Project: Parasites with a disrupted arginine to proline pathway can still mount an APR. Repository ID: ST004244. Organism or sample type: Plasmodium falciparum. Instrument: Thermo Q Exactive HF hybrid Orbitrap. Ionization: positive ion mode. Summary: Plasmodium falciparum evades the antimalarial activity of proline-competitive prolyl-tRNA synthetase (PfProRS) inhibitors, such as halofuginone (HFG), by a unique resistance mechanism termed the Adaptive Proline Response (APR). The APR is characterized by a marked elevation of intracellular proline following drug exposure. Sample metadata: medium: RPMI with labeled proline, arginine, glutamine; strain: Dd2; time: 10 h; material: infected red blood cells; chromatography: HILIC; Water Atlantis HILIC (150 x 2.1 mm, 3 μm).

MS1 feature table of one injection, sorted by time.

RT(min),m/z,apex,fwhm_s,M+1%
7.53,146.165,4.5e5,7,-
7.54,158.968,3.9e5,4,-
7.54,74.096,9.6e5,3,-
7.55,196.169,2.3e6,4,-
7.56,102.128,6.1e5,13,-
7.56,100.075,2.1e6,3,-
7.57,216.085,8.5e5,3,18
7.58,226.946,1.1e6,3,-
7.58,216.922,1.1e6,14,-
7.58,170.100,1.0e6,1,-
7.58,141.000,5.9e5,4,7
7.58,80.131,3.9e5,1,-
7.59,158.027,1.6e6,6,-
7.59,194.115,5.2e5,7,-
7.60,118.065,5.2e5,5,-
7.61,164.930,2.2e6,1,-
7.61,118.123,8.4e5,2,-
7.61,99.091,5.4e5,4,-
7.61,227.954,3.8e6,3,-
7.61,124.087,7.0e5,6,-
7.61,162.050,4.7e5,4,6
7.61,374.061,4.2e5,3,-
7.61,118.086,8.2e5,4,-
7.62,306.074,2.3e6,5,9
7.62,186.912,1.3e6,1,-
7.62,442.049,3.9e5,4,-
7.62,80.131,3.6e6,2,5
7.62,238.087,6.0e5,4,-
7.63,730.809,4.9e5,3,14
7.64,80.131,3.2e6,1,-
7.64,526.848,1.5e6,6,-
7.64,662.822,8.5e5,3,-
7.64,572.853,4.7e5,6,-
7.64,368.891,2.1e6,8,-
7.64,74.096,1.9e6,6,-
7.64,278.922,1.1e6,8,-
7.64,594.835,1.0e6,6,-
7.65,436.879,2.8e6,8,6
7.65,390.873,2.0e6,7,5
7.65,504.866,1.5e6,7,7
7.65,458.861,1.3e6,7,-
7.65,578.819,8.9e5,6,-
7.65,646.806,5.2e5,6,-
7.65,222.148,3.1e6,3,14
7.65,442.845,2.3e6,6,-
7.65,186.912,2.0e6,1,-
7.65,510.832,1.5e6,6,-
7.66,141.000,5.2e5,8,-
7.67,124.937,1.4e6,3,-
7.67,118.065,6.1e5,9,-
7.67,240.924,4.2e5,7,-
7.68,374.857,3.3e6,7,-
7.68,494.816,5.9e5,6,-
7.68,420.863,4.1e5,5,-
7.68,186.912,1.7e6,7,-
7.68,448.810,4.2e5,6,-
7.68,524.806,4.1e5,5,-
7.69,382.865,2.6e6,5,-
7.69,306.870,2.4e6,6,-
7.69,404.847,1.7e6,6,-
7.69,426.829,1.2e6,5,-
7.69,236.071,1.0e6,6,-
7.69,194.115,8.2e5,3,-
7.69,516.798,6.1e5,5,-
7.69,244.896,5.2e5,6,-
7.69,502.824,5.2e5,5,-
7.69,584.785,5.0e5,6,-
7.69,183.974,4.0e5,7,-
7.69,616.357,3.8e5,3,36
7.69,301.074,3.8e5,7,23
7.69,352.875,2.7e6,7,-
7.69,253.108,5.2e5,3,21
7.69,330.893,5.1e5,6,-
7.69,158.027,1.0e6,1,-
7.70,100.075,2.8e6,8,-
7.70,108.084,4.3e5,1,-
7.71,187.225,1.1e6,12,-
7.71,194.115,9.0e5,3,11
7.71,124.087,8.2e5,6,-
7.71,196.169,3.0e6,6,-
7.72,90.073,7.9e5,1,-
7.72,87.044,5.6e5,1,-
7.73,144.982,6.7e5,11,-
7.73,90.073,2.2e6,1,-
7.73,152.048,2.0e6,2,-
7.73,130.159,5.3e5,6,-
7.74,220.035,4.3e5,3,-
7.74,104.071,4.1e6,2,5
7.74,91.057,2.9e6,2,-
7.74,90.073,2.2e6,2,-
7.74,288.022,1.7e6,2,3
7.74,87.044,1.3e6,3,4
7.74,86.060,1.2e6,2,6
7.74,148.034,1.2e6,2,5
7.74,106.086,9.9e5,4,-
7.74,284.009,9.0e5,2,10
7.74,544.337,6.7e5,3,29
7.74,612.323,5.0e5,3,36
7.75,100.075,3.0e6,4,-
7.75,158.027,1.7e6,3,-
7.75,104.070,4.0e6,2,5
7.75,522.355,5.0e5,4,31
7.76,90.073,2.0e6,1,-
7.76,180.904,7.9e5,1,-
7.77,106.950,1.1e6,1,-
7.77,141.000,7.2e5,10,-
7.77,174.938,9.6e5,1,-
7.78,148.060,6.8e5,1,-
7.78,258.899,4.4e6,1,-
7.78,122.925,3.9e6,1,-
7.78,158.922,2.8e6,1,-
7.78,100.075,2.8e6,7,-
7.78,248.891,2.4e6,4,-
7.78,316.878,1.5e6,3,-
7.78,378.899,1.4e6,3,8
7.78,310.912,1.3e6,4,4
7.78,446.887,1.1e6,2,9
7.78,338.860,8.7e5,3,-
7.78,244.923,7.6e5,9,-
7.78,270.873,7.2e5,3,-
7.78,124.087,7.1e5,4,-
7.78,278.880,6.8e5,3,-
7.78,300.862,6.6e5,3,-
7.78,384.865,5.6e5,2,-
7.78,174.896,5.2e5,1,-
7.78,514.874,4.9e5,2,8
7.78,452.853,4.7e5,2,-
7.79,219.023,7.7e5,2,-
7.79,287.010,4.4e5,2,-
7.79,174.938,1.7e6,3,-
7.79,206.886,5.1e5,1,-
7.79,88.058,4.0e5,2,-
7.80,190.912,3.0e6,1,3
7.80,264.865,1.6e6,1,-
7.80,197.041,1.6e6,3,-
7.80,462.861,1.1e6,6,7
7.80,302.984,6.9e5,3,-
7.80,354.834,5.0e5,7,-
7.80,182.902,4.9e5,8,-
7.80,192.024,4.3e5,3,-
7.80,530.848,3.9e5,6,-
7.80,158.922,3.4e6,7,-
7.80,106.950,2.4e6,3,-
7.80,332.852,1.1e6,8,-
7.80,400.839,4.8e5,7,-
7.80,213.015,1.6e6,2,-
7.80,394.873,1.6e6,7,-
7.80,135.067,1.1e6,4,-
7.80,234.997,1.1e6,3,-
7.80,120.066,3.9e5,4,-
7.81,148.060,1.9e6,4,6
7.81,250.970,9.0e5,3,-
7.81,207.998,5.4e5,3,-
7.81,286.846,4.1e5,6,-
7.81,198.876,7.3e5,2,-
7.81,318.957,7.2e5,3,-
7.81,546.823,4.5e5,6,-
7.82,478.835,1.1e6,5,-
7.82,416.813,5.5e5,5,-
7.82,228.989,7.2e5,3,-
7.83,260.897,1.5e6,5,5
7.83,426.821,1.1e6,4,6
7.83,348.826,1.0e6,5,-
7.83,432.787,4.7e5,4,-
7.83,370.808,4.0e5,5,-
7.83,176.894,4.0e5,4,-
7.83,212.852,3.3e6,4,-
7.83,206.886,3.1e6,3,2
7.83,174.896,2.8e6,4,-
7.83,290.846,2.0e6,3,4
7.83,326.886,1.7e6,6,-
7.83,410.847,1.7e6,4,6
7.83,342.860,1.6e6,4,6
7.83,174.938,1.4e6,4,-
7.83,280.838,9.2e5,4,-
7.83,358.834,8.4e5,3,6
7.83,192.910,6.9e5,6,-
7.83,214.850,6.4e5,4,-
7.83,510.783,5.1e5,3,8
7.83,364.800,4.8e5,4,-
7.83,218.859,3.9e5,5,-
7.84,494.809,9.7e5,4,-
7.84,442.795,3.9e5,3,-
7.84,562.796,5.1e5,4,8
7.84,252.045,1.2e6,5,-
7.84,118.065,6.0e5,8,12
7.85,198.876,7.4e5,2,-
7.86,158.964,9.5e5,1,-
7.88,548.311,3.8e6,4,28
7.88,164.930,2.4e6,2,-
7.88,532.337,1.4e6,4,24
7.88,174.938,1.2e6,5,-
7.88,124.923,1.6e6,1,-
7.89,158.027,1.9e6,3,-
7.89,196.878,2.7e6,3,-
7.89,106.950,1.4e6,1,-
7.89,190.066,4.7e5,3,6
7.90,172.094,4.3e6,4,6
7.90,90.976,3.5e6,2,-
7.90,164.930,2.9e6,1,-
7.90,74.096,2.2e6,16,-
7.90,123.055,1.4e6,3,8
7.90,164.128,8.0e5,4,9
7.90,130.159,5.6e5,10,12
7.91,142.948,4.0e6,4,-
7.91,226.951,3.9e6,3,-
7.91,255.097,2.9e6,4,11
7.91,106.950,1.3e6,5,-
7.91,156.042,4.2e5,17,-
7.91,144.982,7.0e5,3,-
7.91,118.065,6.9e5,3,-
7.92,142.948,4.0e6,1,-
7.92,90.976,3.3e6,2,-
7.92,100.075,3.0e6,3,-
7.92,164.930,2.9e6,1,-
7.92,158.922,1.7e6,1,-
7.92,163.133,4.3e5,23,-
7.93,158.964,1.3e6,10,3
7.94,196.169,3.2e6,5,15
7.94,100.075,3.0e6,1,-
7.94,158.922,1.4e6,6,-
7.94,187.225,1.0e6,1,-
7.94,141.000,6.9e5,3,-
7.94,142.948,4.0e6,2,-
7.94,226.951,3.5e6,7,-
7.94,164.930,2.8e6,6,-
7.95,180.904,2.5e6,2,-
7.96,196.169,3.4e6,2,-
7.96,130.159,5.8e5,5,-
7.97,100.075,3.3e6,1,-
7.97,117.102,4.8e5,3,6
7.97,210.089,4.5e5,15,-
7.98,158.027,1.9e6,2,-
7.98,216.085,1.3e6,27,-
7.98,196.878,6.5e5,3,-
7.99,106.951,5.1e5,2,-
7.99,370.051,1.2e6,6,12
7.99,118.065,6.6e5,4,-
7.99,153.077,4.5e5,2,-
7.99,348.069,3.3e6,7,11
8.00,100.075,3.3e6,2,-
8.00,90.977,2.6e6,3,-
8.00,74.096,2.2e6,2,-
8.00,392.033,4.7e5,6,-
8.00,141.000,7.2e5,3,-
8.02,196.169,3.5e6,3,-
8.02,288.289,4.6e5,115,-
8.02,90.977,2.2e6,2,-
8.02,130.159,6.2e5,6,-
8.03,141.000,5.9e5,2,-
8.03,124.087,8.3e5,9,-
8.03,163.133,4.7e5,6,-
8.04,120.102,1.1e6,2,-
8.05,241.101,9.1e5,1,-
8.05,84.911,4.0e5,3,-
8.05,141.000,6.1e5,1,-
8.05,199.189,6.0e5,1,9
8.06,74.096,2.0e6,2,-
8.06,90.091,4.5e5,4,5
8.06,216.085,1.0e6,2,-
8.06,120.102,1.4e6,1,-
8.07,100.076,2.9e6,1,-
8.07,419.044,4.5e5,3,-
8.08,100.075,3.3e6,1,-
8.08,351.056,2.0e6,7,9
8.08,575.098,1.5e6,2,16
8.08,367.030,9.1e5,4,-
8.08,132.065,1.6e6,4,8
8.09,131.118,1.2e6,6,-
8.09,124.087,8.5e5,3,-
8.09,559.123,3.5e6,2,14
8.09,543.150,2.5e6,4,15
8.09,551.137,4.4e5,2,-
8.09,403.028,4.1e5,7,-
8.09,152.037,3.9e5,2,-
8.10,262.084,9.1e5,5,-
8.10,281.055,4.0e5,2,-
8.10,759.265,2.5e6,3,28
8.10,781.247,1.3e6,2,27
8.10,775.239,8.0e5,3,-
8.10,538.146,6.9e5,4,-
8.10,715.302,6.6e5,2,28
8.10,753.257,5.4e5,4,-
8.10,240.105,3.4e6,4,-
8.10,501.182,2.3e6,4,20
8.10,262.087,9.9e5,4,-
8.10,155.042,5.6e5,3,-
8.10,539.139,5.2e5,4,-
8.11,240.103,2.9e6,4,-
8.11,284.163,1.1e6,7,-
8.11,99.091,5.7e5,3,-
8.11,537.142,3.6e6,4,-
8.11,285.065,1.1e6,5,-
8.11,302.114,1.0e6,4,-
8.11,134.045,6.9e5,9,-
8.11,278.061,5.5e5,3,-
8.12,196.169,3.5e6,2,19
8.12,133.061,2.0e6,4,-
8.12,152.037,4.4e5,2,-
8.12,74.096,1.8e6,2,-
8.13,247.166,1.3e6,2,-
8.13,261.096,7.5e5,2,-
8.13,261.099,4.0e5,3,-
8.14,134.117,4.0e5,4,-
8.15,192.123,4.0e5,4,-
8.15,158.027,2.1e6,11,-
8.15,216.085,1.5e6,6,-
8.15,118.065,8.0e5,8,-
8.15,194.154,4.4e5,21,-
8.16,100.075,3.4e6,6,-
8.16,90.976,1.1e6,5,-
8.16,142.948,1.3e6,1,-
8.16,301.041,8.0e5,4,-
8.16,172.133,4.5e5,21,-
8.18,141.000,7.8e5,10,-
8.18,124.087,2.6e6,2,-
8.18,158.027,1.7e6,2,-
8.18,216.085,1.2e6,2,-
8.19,163.133,5.1e5,7,-
8.19,90.976,1.2e6,2,-
8.20,100.075,3.3e6,2,-
8.20,74.096,2.2e6,3,-
8.20,146.980,3.9e5,14,-
8.21,147.076,7.0e5,1,-
8.21,130.050,4.1e5,2,-
8.22,100.075,3.3e6,1,-
8.22,118.086,5.1e5,6,-
8.22,90.976,1.0e6,2,-
8.22,144.982,7.8e5,3,7
8.22,118.065,7.4e5,7,-
8.22,245.113,3.9e5,4,-
8.23,141.000,7.6e5,4,-
8.24,130.050,5.5e5,2,7
8.24,196.057,4.3e5,2,-
8.24,247.158,4.0e5,3,-
8.24,152.093,2.8e6,3,-
8.24,147.076,1.3e6,3,6
8.24,142.948,1.1e6,3,-
8.24,135.067,1.1e6,3,-
8.24,174.075,7.2e5,2,-
8.24,117.068,6.0e5,1,7
8.25,116.071,3.2e6,1,12
8.25,158.027,2.1e6,4,-
8.25,125.090,4.7e5,5,-
8.25,100.075,3.4e6,2,-
8.25,171.149,3.9e5,26,-
8.26,90.976,7.6e5,1,-
8.26,247.158,4.7e5,5,-
8.27,135.067,6.2e5,2,-
8.28,130.159,6.1e5,3,-
8.28,196.169,4.1e6,29,1
8.28,70.065,4.9e5,2,-
8.28,74.096,2.2e6,2,-
8.28,90.976,8.2e5,5,-
8.28,219.134,6.8e5,4,10
8.30,160.034,8.0e5,3,-
8.30,197.173,5.2e5,9,11
8.30,194.154,4.5e5,21,-
8.30,172.133,4.3e5,2,-
8.30,70.065,5.2e5,2,7
8.31,100.075,3.6e6,4,-
8.31,203.139,1.9e6,2,10
8.31,158.027,1.4e6,1,-
8.31,199.188,7.8e5,4,8
8.31,192.123,3.9e6,4,10
8.31,248.164,1.5e6,11,-
8.31,130.159,6.5e5,5,-
8.31,118.086,6.0e5,7,-
8.32,385.128,4.0e5,4,-
8.34,100.075,3.5e6,2,-
8.34,203.139,1.1e6,2,-
8.34,163.133,5.1e5,7,-
8.35,144.982,8.2e5,6,7
8.35,118.086,6.7e5,3,-
8.35,184.985,4.4e5,4,-
8.36,164.930,6.1e5,3,-
8.37,90.977,7.2e5,2,-
8.37,130.159,6.4e5,2,-
8.38,261.087,3.1e6,3,-
8.38,74.096,2.0e6,5,-
8.38,187.108,1.6e6,4,9
8.38,90.976,6.4e5,1,-
8.38,184.985,6.1e5,2,-
8.38,164.930,4.8e5,1,-
8.39,104.107,3.5e6,1,-
8.39,144.982,8.7e5,2,-
8.40,142.948,8.4e5,1,-
8.40,118.065,7.1e5,3,-
8.40,130.159,6.4e5,2,-
8.40,158.027,2.1e6,2,-
8.40,190.107,8.8e5,4,11
8.40,118.086,6.5e5,7,-
8.40,146.980,4.0e5,1,-
8.41,90.976,6.2e5,2,-
8.41,184.985,7.6e5,2,-
8.41,164.930,4.9e5,9,-
8.42,146.980,4.2e5,8,-
8.44,158.027,2.1e6,2,-
8.45,184.985,9.4e5,2,-
8.45,144.982,9.3e5,4,-
